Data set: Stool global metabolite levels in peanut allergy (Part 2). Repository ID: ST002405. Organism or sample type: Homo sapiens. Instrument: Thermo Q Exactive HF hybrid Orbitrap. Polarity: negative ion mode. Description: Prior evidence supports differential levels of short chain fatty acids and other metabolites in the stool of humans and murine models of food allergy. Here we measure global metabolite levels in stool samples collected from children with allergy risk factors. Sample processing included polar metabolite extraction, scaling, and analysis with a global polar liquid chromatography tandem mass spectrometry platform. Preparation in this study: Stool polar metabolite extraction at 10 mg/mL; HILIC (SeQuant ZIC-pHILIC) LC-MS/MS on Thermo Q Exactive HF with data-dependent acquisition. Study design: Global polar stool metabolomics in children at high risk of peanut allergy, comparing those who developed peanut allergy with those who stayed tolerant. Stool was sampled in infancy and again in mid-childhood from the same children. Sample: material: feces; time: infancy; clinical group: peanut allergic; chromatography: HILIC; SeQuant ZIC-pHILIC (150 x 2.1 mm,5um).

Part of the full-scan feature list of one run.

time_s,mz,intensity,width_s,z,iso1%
1244,129.0550,4.4e4,21,-,-
1246,89.0382,5.4e4,6,-,-
1246,151.0394,4.4e4,43,-,-
1249,117.0185,6.1e4,41,-,-
1252,89.0386,8.7e4,15,-,-
1256,180.9576,1.0e5,346,-,-
1258,121.0287,1.7e5,113,-,-
1258,96.9591,4.4e4,50,-,-
1261,93.0003,6.4e4,95,-,-
1261,89.0381,5.9e4,10,-,-
1263,89.0084,8.6e4,14,-,-
1263,91.0388,5.5e4,41,-,-
1265,89.0386,8.6e4,21,-,-
1269,101.0234,6.7e4,95,-,-
1270,117.0185,6.4e4,9,-,-
1273,116.9278,4.9e4,56,-,-
1277,89.0078,7.6e4,13,-,-
1279,89.0389,6.9e4,5,-,-
1282,129.0550,4.5e4,23,-,-
1284,140.9650,1.2e5,134,-,-
1285,89.0081,8.7e4,18,-,-
1285,246.9296,7.8e4,360,-,-
1285,144.0741,6.0e4,109,-,-
1285,262.9074,5.2e4,346,-,-
1285,151.0395,5.1e4,72,-,-
1288,131.0707,5.3e4,55,-,-
1289,93.0179,4.3e4,36,-,-
1291,117.0185,6.6e4,65,-,-
1293,89.0384,8.9e4,16,-,-
1293,281.2487,4.9e4,5,-,-
1293,164.0712,4.6e4,122,-,-
1294,94.9919,1.4e5,73,-,-
1294,87.0077,7.8e4,80,-,-
1296,89.0389,7.3e4,4,-,-
1296,105.9350,4.4e4,42,-,-
1297,76.9689,4.3e4,86,-,-
1298,122.9668,1.5e5,99,-,-
1304,129.0550,5.3e4,29,-,-
1306,159.0657,5.4e4,8,-,-
1309,89.0384,8.3e4,8,-,-
1314,102.0551,4.5e4,21,-,-
1316,89.0084,8.0e4,8,-,-
1317,129.0550,5.1e4,17,1,12
1318,89.0385,8.8e4,14,-,-
1319,136.0760,1.1e5,11,-,-
1321,89.0080,8.8e4,9,-,-
1321,91.0388,7.9e4,36,-,-
1321,159.0657,5.3e4,76,-,-
1321,131.0707,4.5e4,43,-,-
1325,89.0084,7.8e4,8,-,-
1330,89.0385,8.8e4,7,-,-
1330,89.0077,4.5e4,7,-,-
1332,129.0550,4.3e4,15,-,-
1334,136.0761,1.0e5,131,-,-
1334,89.0085,7.9e4,10,-,-
1335,136.0761,1.1e5,14,-,-
1336,101.0598,1.2e5,445,-,-
1340,89.0086,6.4e4,5,-,-
1349,89.0085,7.7e4,5,-,-
1350,122.9668,1.3e5,14,-,-
1350,140.9649,1.1e5,66,-,-
1351,89.0382,6.9e4,10,-,-
1354,89.0081,8.8e4,9,-,-
1355,144.0741,5.1e4,28,-,-
1359,151.0394,4.3e4,93,-,-
1360,161.0450,4.8e4,58,-,-
1363,134.9604,1.1e5,380,-,-
1365,89.0389,7.7e4,16,-,-
1365,91.0389,5.8e4,14,-,-
1368,101.0234,6.7e4,28,-,-
1371,110.0715,5.2e4,23,-,-
1372,89.0384,9.0e4,22,-,-
1373,122.9668,1.4e5,56,-,-
1373,101.0235,6.7e4,56,-,-
1375,117.0185,6.7e4,74,-,-
1375,131.0707,4.9e4,53,-,-
1377,281.2482,8.1e4,5,-,-
1380,89.0081,9.0e4,13,-,-
1381,91.0388,5.5e4,30,-,-
1383,140.9650,1.2e5,20,-,-
1383,129.0550,4.5e4,53,-,-
1384,222.9146,1.4e5,297,-,-
1386,166.0538,9.4e4,492,-,-
1386,89.0084,8.2e4,6,-,-
1388,76.9689,4.3e4,191,-,-
1393,144.0741,4.9e4,28,-,-
1396,89.0079,8.8e4,13,-,-
1397,89.0387,9.1e4,20,-,-
1400,140.9650,1.1e5,57,-,-
1402,131.0708,5.1e4,8,-,-
1409,74.9927,2.6e5,156,-,-
1409,89.0082,9.0e4,13,-,-
1410,134.9604,8.3e4,10,-,-
1411,159.0657,5.1e4,51,-,-
1411,129.0551,4.3e4,29,-,-
1414,117.0184,5.3e4,17,-,-
1419,91.0388,7.0e4,30,-,-
1420,122.9668,1.3e5,23,-,-
1420,247.9117,5.6e4,193,-,-
1420,129.0550,5.4e4,9,-,-
